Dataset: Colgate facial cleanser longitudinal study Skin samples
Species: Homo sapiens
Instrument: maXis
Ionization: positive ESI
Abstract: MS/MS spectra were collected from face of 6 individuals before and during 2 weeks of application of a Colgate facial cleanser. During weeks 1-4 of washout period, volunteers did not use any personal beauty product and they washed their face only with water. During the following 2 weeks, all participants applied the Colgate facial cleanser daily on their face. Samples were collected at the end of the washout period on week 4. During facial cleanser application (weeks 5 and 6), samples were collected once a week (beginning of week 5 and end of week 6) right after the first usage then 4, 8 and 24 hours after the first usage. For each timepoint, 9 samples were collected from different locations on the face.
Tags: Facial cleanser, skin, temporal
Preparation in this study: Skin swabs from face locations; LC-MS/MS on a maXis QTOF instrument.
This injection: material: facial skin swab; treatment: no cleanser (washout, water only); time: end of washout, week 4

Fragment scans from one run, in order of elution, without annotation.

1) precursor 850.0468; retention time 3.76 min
(193.086 76)
(207.991 80)
(219.137 65)
(234.090 76)
(247.926 73)
(543.971 83)
(558.196 71)
(563.962 68)
(675.993 156)
(695.978 119)
(808.000 999)
(808.997 215)
(810.009 75)
(850.043 228)

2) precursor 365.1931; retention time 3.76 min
(95.048 251)
(97.064 194)
(139.074 177)
(158.958 184)
(167.071 197)
(217.182 251)
(295.113 180)
(303.034 224)
(305.128 265)
(319.118 187)
(340.221 238)
(363.181 340)
(363.218 459)
(365.188 999)

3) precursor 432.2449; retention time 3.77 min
(85.041 740)
(93.069 723)
(176.079 678)
(180.080 678)
(217.082 615)
(237.113 749)
(240.101 999)
(251.092 723)
(281.106 749)
(284.121 669)
(293.210 696)
(347.183 589)
(361.124 687)
(417.248 607)

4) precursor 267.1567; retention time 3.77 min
(95.085 99)
(165.123 22)
(167.042 112)
(167.140 130)
(179.103 179)
(182.930 30)
(191.104 105)
(224.074 161)
(249.180 84)
(265.111 67)
(267.155 999)

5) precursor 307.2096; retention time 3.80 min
(97.026 163)
(153.001 236)
(163.083 134)
(171.014 233)
(189.107 137)
(209.152 239)
(223.129 249)
(225.116 175)
(237.061 153)
(247.057 265)
(253.192 131)
(260.164 96)
(300.055 150)
(307.213 999)

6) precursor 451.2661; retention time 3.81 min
(191.105 196)
(207.115 97)
(209.083 103)
(233.083 140)
(243.103 120)
(249.117 104)
(266.817 95)
(310.170 115)
(323.051 92)
(323.182 90)
(413.230 156)
(416.252 94)
(449.252 432)
(451.262 999)

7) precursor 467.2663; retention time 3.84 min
(109.026 261)
(151.071 226)
(178.122 242)
(211.139 390)
(231.126 273)
(255.080 390)
(292.243 261)
(309.164 238)
(309.192 254)
(311.184 328)
(340.008 254)
(373.222 238)
(409.026 285)
(465.256 999)

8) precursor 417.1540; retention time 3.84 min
(121.038 146)
(125.095 200)
(134.095 180)
(163.076 198)
(167.072 151)
(181.048 224)
(191.068 999)
(205.084 284)
(235.096 174)
(248.913 198)
(291.129 140)
(358.133 172)
(365.171 151)
(417.156 276)

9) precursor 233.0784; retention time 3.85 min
(112.087 605)
(113.056 776)
(137.091 776)
(171.069 999)
(173.097 329)
(188.148 736)
(205.147 605)
(215.125 513)
(217.099 487)
(229.988 763)

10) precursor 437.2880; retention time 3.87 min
(110.074 41)
(149.063 32)
(225.113 56)
(243.070 37)
(251.147 38)
(255.192 35)
(267.119 35)
(302.142 38)
(311.120 35)
(373.238 38)
(419.273 32)
(435.233 91)
(435.274 187)
(437.287 999)

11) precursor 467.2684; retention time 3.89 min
(122.042 64)
(162.063 55)
(181.121 58)
(209.100 57)
(211.102 60)
(239.094 54)
(251.121 189)
(251.162 72)
(265.139 121)
(277.188 51)
(416.246 61)
(449.253 102)
(465.248 174)
(467.272 999)

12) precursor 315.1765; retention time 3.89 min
(105.067 284)
(143.067 170)
(149.059 999)
(169.051 173)
(181.052 145)
(212.200 148)
(215.036 148)
(258.155 145)
(279.171 154)
(288.171 180)
(291.065 164)
(295.130 170)
(297.142 145)
(315.173 148)

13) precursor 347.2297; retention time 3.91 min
(125.059 91)
(151.095 83)
(172.064 99)
(195.096 137)
(217.192 136)
(227.071 103)
(233.075 92)
(241.154 80)
(253.127 79)
(270.121 99)
(273.138 116)
(300.042 108)
(311.222 88)
(347.226 999)

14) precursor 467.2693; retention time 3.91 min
(119.083 70)
(139.047 96)
(145.099 79)
(183.065 76)
(189.125 77)
(251.127 185)
(264.010 69)
(291.120 68)
(311.227 73)
(351.176 65)
(433.246 82)
(451.293 74)
(465.252 309)
(467.272 999)

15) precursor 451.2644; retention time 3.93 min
(116.071 95)
(116.101 89)
(125.094 73)
(151.068 73)
(167.069 103)
(226.070 73)
(273.081 79)
(283.192 85)
(311.219 118)
(393.221 94)
(432.244 107)
(449.206 97)
(449.246 463)
(451.267 999)

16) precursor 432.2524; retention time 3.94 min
(93.066 506)
(142.122 526)
(161.060 651)
(163.075 381)
(170.120 808)
(213.115 375)
(221.066 434)
(244.151 999)
(245.156 467)
(246.136 427)
(283.189 394)
(316.180 539)
(323.174 401)
(414.244 421)

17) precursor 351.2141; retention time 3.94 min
(166.096 91)
(173.129 126)
(195.111 113)
(251.120 157)
(251.157 113)
(261.146 137)
(281.158 109)
(286.098 170)
(313.057 89)
(328.030 118)
(333.204 89)
(348.988 118)
(349.193 255)
(351.210 999)

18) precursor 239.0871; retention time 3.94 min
(99.036 496)
(163.077 999)
(197.044 384)
(230.950 300)
(237.093 461)

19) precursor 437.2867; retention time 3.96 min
(210.086 54)
(211.141 58)
(226.081 49)
(234.188 48)
(266.129 78)
(279.131 77)
(307.084 55)
(319.151 55)
(419.199 61)
(420.288 86)
(435.199 52)
(435.235 178)
(435.269 207)
(437.289 999)

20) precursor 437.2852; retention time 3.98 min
(128.070 43)
(153.102 30)
(163.069 31)
(205.129 44)
(217.137 38)
(222.117 36)
(251.130 39)
(307.107 28)
(311.150 37)
(321.165 39)
(337.123 35)
(421.219 37)
(435.270 158)
(437.288 999)

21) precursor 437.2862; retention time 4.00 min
(111.081 80)
(139.073 80)
(177.049 82)
(184.076 82)
(242.059 171)
(277.217 77)
(278.150 94)
(299.199 88)
(343.148 86)
(420.214 78)
(435.110 128)
(435.196 136)
(435.274 919)
(437.288 999)

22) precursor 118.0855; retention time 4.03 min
(118.088 999)
(118.123 528)

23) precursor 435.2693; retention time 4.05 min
(123.039 46)
(151.079 48)
(181.082 48)
(183.160 54)
(190.080 56)
(209.076 49)
(241.074 53)
(245.141 62)
(250.112 46)
(261.111 116)
(389.115 48)
(417.258 68)
(433.249 70)
(435.273 999)

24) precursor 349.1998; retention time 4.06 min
(104.107 80)
(125.058 80)
(127.038 97)
(131.088 72)
(173.131 84)
(178.095 73)
(202.104 80)
(215.042 82)
(304.110 87)
(321.121 78)
(325.147 77)
(330.139 74)
(347.193 166)
(349.196 999)

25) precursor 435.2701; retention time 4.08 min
(157.085 83)
(173.076 99)
(194.087 64)
(233.118 66)
(235.106 66)
(275.161 66)
(284.095 77)
(339.210 76)
(396.221 82)
(417.228 85)
(433.213 124)
(433.249 249)
(433.297 82)
(435.270 999)

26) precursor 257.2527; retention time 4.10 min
(85.098 99)
(117.085 84)
(121.104 94)
(163.075 84)
(175.032 63)
(197.076 80)
(212.199 999)
(238.237 109)
(239.131 77)

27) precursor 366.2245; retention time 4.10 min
(85.026 521)
(167.035 923)
(173.109 532)
(231.141 575)
(245.075 554)
(246.152 608)
(249.152 619)
(321.101 749)
(321.154 695)
(322.204 999)
(324.048 488)
(349.243 532)
(364.218 651)
(364.257 532)

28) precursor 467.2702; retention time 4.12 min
(101.065 107)
(151.115 106)
(193.114 174)
(250.128 137)
(253.933 106)
(291.170 101)
(293.135 150)
(307.151 227)
(315.086 103)
(449.273 164)
(450.270 107)
(465.248 190)
(465.286 268)
(467.270 999)

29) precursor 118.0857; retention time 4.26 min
(118.087 999)
(118.125 149)

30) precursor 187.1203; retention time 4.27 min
(163.108 241)
(187.120 999)
